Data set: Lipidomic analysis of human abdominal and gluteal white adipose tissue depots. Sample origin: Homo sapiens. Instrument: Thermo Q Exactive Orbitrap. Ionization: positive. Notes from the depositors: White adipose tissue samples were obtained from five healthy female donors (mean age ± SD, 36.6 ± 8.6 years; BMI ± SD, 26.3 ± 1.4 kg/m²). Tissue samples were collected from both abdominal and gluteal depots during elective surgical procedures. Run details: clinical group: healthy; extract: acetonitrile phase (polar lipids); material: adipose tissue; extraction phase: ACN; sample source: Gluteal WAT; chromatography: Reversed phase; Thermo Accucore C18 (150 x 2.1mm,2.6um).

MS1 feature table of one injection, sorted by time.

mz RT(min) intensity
370.296 3.67 6.1e4
450.322 3.67 5.5e4
428.338 3.72 1.1e5
334.304 3.72 6.8e4
491.113 3.72 5.3e4
283.227 3.72 4.2e4
464.386 3.77 6.0e5
463.379 3.77 5.6e5
682.365 3.77 2.9e5
728.451 3.77 2.2e5
746.564 3.77 7.6e4
638.310 3.77 6.8e4
425.367 3.77 6.0e4
642.472 3.77 5.5e4
336.129 3.77 4.6e4
252.051 3.77 4.1e4
513.096 3.77 3.9e4
506.362 3.81 4.5e5
581.401 3.81 1.7e5
311.295 3.81 7.1e4
362.760 3.81 7.0e4
703.542 3.81 5.3e4
499.080 3.81 5.3e4
313.367 3.85 1.2e5
492.885 3.85 1.1e5
463.804 3.85 6.1e4
447.844 3.85 4.1e4
482.362 3.90 5.5e5
390.313 3.90 2.1e5
435.371 3.90 1.0e5
317.116 3.90 5.5e4
510.357 3.95 1.9e5
424.898 3.95 1.8e5
483.843 3.95 7.5e4
350.893 3.95 5.6e4
265.217 3.95 4.9e4
518.370 3.95 4.7e4
270.280 3.99 3.5e5
464.316 3.99 3.3e5
467.458 3.99 3.0e5
584.454 3.99 1.3e5
338.343 3.99 1.0e5
329.361 3.99 7.5e4
356.353 3.99 7.5e4
458.349 3.99 5.4e4
280.236 3.99 4.4e4
353.343 4.03 9.1e4
854.524 4.03 7.5e4
470.351 4.03 5.8e4
256.264 4.08 3.6e5
369.385 4.08 1.6e5
457.351 4.08 1.0e5
755.533 4.08 8.4e4
496.405 4.08 7.2e4
507.139 4.08 5.6e4
385.155 4.08 5.3e4
537.273 4.12 4.9e5
314.342 4.12 4.2e5
286.230 4.12 3.8e5
341.353 4.12 3.3e5
597.396 4.12 3.1e5
298.348 4.12 2.8e5
269.227 4.12 2.3e5
650.441 4.12 1.8e5
370.333 4.12 1.2e5
733.521 4.12 1.1e5
398.400 4.12 6.2e4
322.273 4.17 2.8e5
711.507 4.17 1.6e5
414.868 4.17 8.4e4
373.901 4.17 7.1e4
280.891 4.17 5.0e4
498.843 4.17 4.6e4
400.380 4.21 4.3e5
689.494 4.21 2.7e5
391.343 4.21 2.7e5
440.315 4.21 2.1e5
428.375 4.21 1.7e5
299.222 4.21 5.1e4
369.265 4.21 4.1e4
581.401 4.26 3.8e5
667.481 4.26 3.4e5
582.407 4.26 3.4e5
370.369 4.26 5.5e4
356.279 4.26 5.2e4
645.468 4.30 4.6e5
400.182 4.30 1.4e5
270.316 4.30 1.0e5
376.320 4.34 5.4e5
623.455 4.34 4.3e5
371.102 4.34 4.2e5
354.338 4.34 3.8e5
326.306 4.34 3.6e5
336.327 4.34 2.0e5
374.364 4.34 1.5e5
385.380 4.34 1.0e5
346.881 4.34 7.4e4
384.348 4.34 5.3e4
374.840 4.34 4.8e4
443.833 4.34 4.4e4
601.442 4.39 5.6e5
392.266 4.39 2.7e5
368.221 4.39 8.6e4
420.297 4.39 6.5e4
374.064 4.39 6.3e4
372.349 4.39 5.2e4
492.365 4.39 4.6e4
559.256 4.43 3.3e5
427.391 4.43 2.2e5
429.262 4.43 6.6e4
579.429 4.48 4.9e5
385.211 4.48 1.7e5
324.218 4.48 1.4e5
328.082 4.48 4.6e4
460.294 4.48 4.5e4
557.415 4.52 5.9e5
598.489 4.52 1.1e5
385.236 4.52 9.6e4
283.227 4.52 5.2e4
535.402 4.57 4.2e5
391.343 4.57 2.9e5
434.321 4.57 2.9e5
314.306 4.57 9.0e4
626.538 4.57 6.0e4
546.355 4.61 2.9e5
390.322 4.61 1.2e5
291.196 4.61 4.7e4
307.191 4.61 4.4e4
513.389 4.66 4.2e5
270.280 4.66 3.1e5
384.312 4.66 2.4e5
393.291 4.66 1.5e5
412.307 4.66 1.4e5
398.327 4.66 1.2e5
408.287 4.66 1.0e5
860.598 4.66 9.4e4
554.464 4.66 8.3e4
430.855 4.66 6.8e4
308.280 4.66 5.4e4
835.587 4.66 5.0e4
347.316 4.70 4.2e5
491.376 4.70 3.7e5
363.294 4.70 3.3e5
412.416 4.70 1.9e5
964.717 4.70 9.0e4
285.243 4.70 5.7e4
268.200 4.70 4.9e4
341.233 4.70 4.9e4
316.285 4.70 4.6e4
306.852 4.75 2.1e5
469.864 4.75 1.6e5
584.382 4.75 6.7e4
342.374 4.75 6.0e4
476.360 4.75 5.7e4
265.217 4.75 5.4e4
284.870 4.79 1.5e5
282.280 4.79 1.4e5
920.690 4.79 9.8e4
505.355 4.79 8.1e4
373.296 4.79 6.1e4
358.152 4.79 5.3e4
341.270 4.79 4.6e4
543.492 4.84 3.1e5
303.290 4.84 3.1e5
447.349 4.84 1.6e5
876.663 4.84 1.5e5
325.272 4.84 1.4e5
598.446 4.84 6.0e4
449.304 4.88 5.1e5
428.329 4.88 1.8e5
409.312 4.88 1.8e5
577.746 4.88 1.2e5
410.319 4.88 1.2e5
773.486 4.88 8.1e4
395.289 4.88 6.8e4
299.222 4.88 6.4e4
509.876 4.88 5.4e4
572.489 4.88 4.8e4
495.490 4.93 6.0e5
832.637 4.93 1.9e5
548.395 4.93 1.8e5
510.438 4.93 9.7e4
836.090 4.93 7.8e4
642.473 4.93 6.0e4
545.462 4.93 5.7e4
507.139 4.93 5.1e4
788.611 4.97 2.4e5
813.575 4.97 1.7e5
563.070 4.97 1.6e5
356.280 4.97 1.5e5
314.306 4.97 6.4e4
482.856 4.97 6.2e4
791.562 5.01 2.2e5
533.719 5.01 2.1e5
399.359 5.01 8.7e4
363.253 5.01 8.1e4
304.155 5.01 5.6e4
446.376 5.06 3.9e5
744.584 5.06 2.8e5
519.044 5.06 1.6e5
466.412 5.06 1.1e5
769.548 5.10 3.7e5
431.385 5.10 2.8e5
408.310 5.10 2.4e5
336.129 5.10 5.7e4
586.542 5.10 5.6e4
373.322 5.10 5.5e4
257.137 5.10 5.0e4
747.535 5.15 5.2e5
458.421 5.15 3.7e5
700.558 5.15 2.7e5
379.236 5.15 2.4e5
504.369 5.15 2.0e5
584.421 5.15 8.7e4
515.211 5.15 7.8e4
337.217 5.15 5.9e4
447.223 5.19 1.2e5
395.389 5.19 8.0e4
439.817 5.19 6.7e4
334.876 5.19 6.3e4
466.330 5.23 3.1e5
656.532 5.23 3.1e5
351.100 5.23 1.2e5
510.394 5.23 1.1e5
678.473 5.23 1.1e5
461.830 5.23 8.0e4
448.322 5.28 4.8e5
317.306 5.28 1.1e5
644.496 5.28 7.0e4
476.308 5.28 6.5e4
564.397 5.32 6.3e5
612.506 5.32 3.8e5
515.336 5.32 3.0e5
444.442 5.32 2.0e5
374.064 5.32 6.9e4
513.419 5.32 6.3e4
481.875 5.37 3.3e5
546.401 5.37 2.1e5
759.571 5.37 1.1e5
584.381 5.37 8.4e4
261.112 5.37 6.0e4
493.351 5.37 5.8e4
342.374 5.37 5.7e4
420.297 5.37 5.5e4
373.296 5.37 4.7e4
568.479 5.41 3.4e5
550.922 5.41 1.0e5
587.388 5.46 5.0e5
503.888 5.46 5.0e5
610.464 5.46 4.9e5
483.345 5.46 3.9e5
584.454 5.46 2.7e5
337.236 5.46 6.3e4
401.342 5.50 3.8e5
356.389 5.50 7.1e4
420.278 5.50 6.6e4
422.327 5.54 5.5e5
423.328 5.54 3.6e5
524.454 5.54 3.1e5
1124.827 5.54 1.2e5
336.261 5.54 1.1e5
798.597 5.54 9.9e4
307.857 5.54 9.3e4
488.359 5.54 7.3e4
1168.853 5.54 7.0e4
372.067 5.54 6.7e4
803.545 5.59 4.1e5
454.294 5.59 3.5e5
1080.800 5.59 1.8e5
356.353 5.59 1.4e5
268.200 5.59 5.5e4
480.427 5.63 3.6e5
450.359 5.63 2.3e5
561.866 5.63 7.0e4
288.923 5.68 6.2e5
790.560 5.68 3.0e5
458.422 5.68 2.8e5
640.394 5.68 2.5e5
1036.774 5.68 2.4e5
385.179 5.68 2.0e5
255.160 5.68 1.1e5
490.376 5.68 9.6e4
817.575 5.68 8.7e4
294.241 5.68 8.0e4
287.149 5.68 7.3e4
490.871 5.68 7.2e4
376.270 5.68 6.9e4
391.830 5.68 6.8e4
291.195 5.68 6.1e4
562.819 5.68 6.0e4
273.186 5.68 5.3e4
357.148 5.72 5.9e5
259.155 5.72 5.3e5
840.658 5.72 4.5e5
371.164 5.72 4.4e5
266.173 5.72 4.0e5
845.613 5.72 3.0e5
992.747 5.72 2.9e5
343.132 5.72 2.8e5
425.135 5.72 2.7e5
447.905 5.72 2.6e5
379.917 5.72 1.9e5
439.151 5.72 1.6e5
474.380 5.72 1.5e5
659.289 5.72 1.5e5
391.312 5.72 1.4e5
310.311 5.72 1.4e5
460.365 5.72 1.3e5
365.278 5.72 1.3e5
688.500 5.72 1.3e5
358.855 5.72 1.2e5
385.874 5.72 1.1e5
493.123 5.72 9.5e4
494.831 5.72 9.4e4
507.368 5.72 9.0e4
259.133 5.72 8.9e4
405.301 5.72 8.6e4
507.139 5.72 7.3e4
257.100 5.72 7.0e4
301.294 5.72 6.6e4
341.269 5.72 5.1e4
436.401 5.77 3.0e5
352.247 5.77 1.5e5
453.862 5.77 9.4e4
293.174 5.77 6.1e4
306.243 5.77 5.8e4
259.191 5.81 3.9e5
402.359 5.81 3.8e5
948.721 5.81 3.3e5
783.576 5.81 2.3e5
300.218 5.81 8.7e4
506.369 5.81 7.9e4
626.538 5.81 7.3e4
315.254 5.81 6.9e4
904.695 5.85 4.2e5
468.346 5.85 3.8e5
510.393 5.85 3.2e5
521.380 5.85 2.7e5
640.896 5.85 2.1e5
519.360 5.85 1.6e5
427.266 5.85 1.3e5
479.180 5.85 1.2e5
281.175 5.85 1.0e5
263.238 5.85 8.7e4
470.350 5.85 8.5e4
443.833 5.85 8.0e4
629.556 5.85 7.7e4
864.766 5.85 7.0e4
461.365 5.90 5.0e5
823.605 5.90 4.1e5
412.307 5.90 3.8e5
389.255 5.90 1.7e5
448.336 5.90 1.4e5
825.666 5.90 1.2e5
572.489 5.90 7.7e4
299.222 5.90 7.1e4
342.374 5.90 6.7e4
860.669 5.94 4.5e5
392.374 5.94 2.6e5
829.618 5.94 2.5e5
298.311 5.94 2.4e5
479.374 5.94 1.4e5
371.102 5.94 1.3e5
375.348 5.94 1.2e5
397.320 5.99 2.8e5
398.327 5.99 1.3e5
589.403 5.99 1.2e5
427.283 5.99 7.7e4
373.901 5.99 5.5e4
816.643 6.03 4.9e5
485.362 6.03 4.2e5
508.438 6.03 3.9e5
419.333 6.03 3.1e5
478.179 6.03 2.6e5
824.663 6.03 1.8e5
837.659 6.03 1.4e5
568.425 6.03 1.0e5
641.398 6.03 8.8e4
372.067 6.03 7.0e4
336.327 6.07 1.5e5
322.186 6.07 7.1e4
623.454 6.07 5.6e4
772.616 6.12 4.9e5
583.379 6.12 2.8e5
553.897 6.12 1.5e5
497.259 6.12 1.3e5
480.176 6.12 6.8e4
538.146 6.16 9.0e4
560.873 6.16 6.9e4
285.335 6.16 6.3e4
275.278 6.16 5.6e4
255.196 6.16 5.2e4
481.285 6.20 4.1e5
427.600 6.20 7.8e4
831.578 6.20 6.5e4
728.590 6.25 4.3e5
317.886 6.25 1.1e5
490.346 6.25 8.1e4
317.116 6.25 6.1e4
478.337 6.25 5.5e4
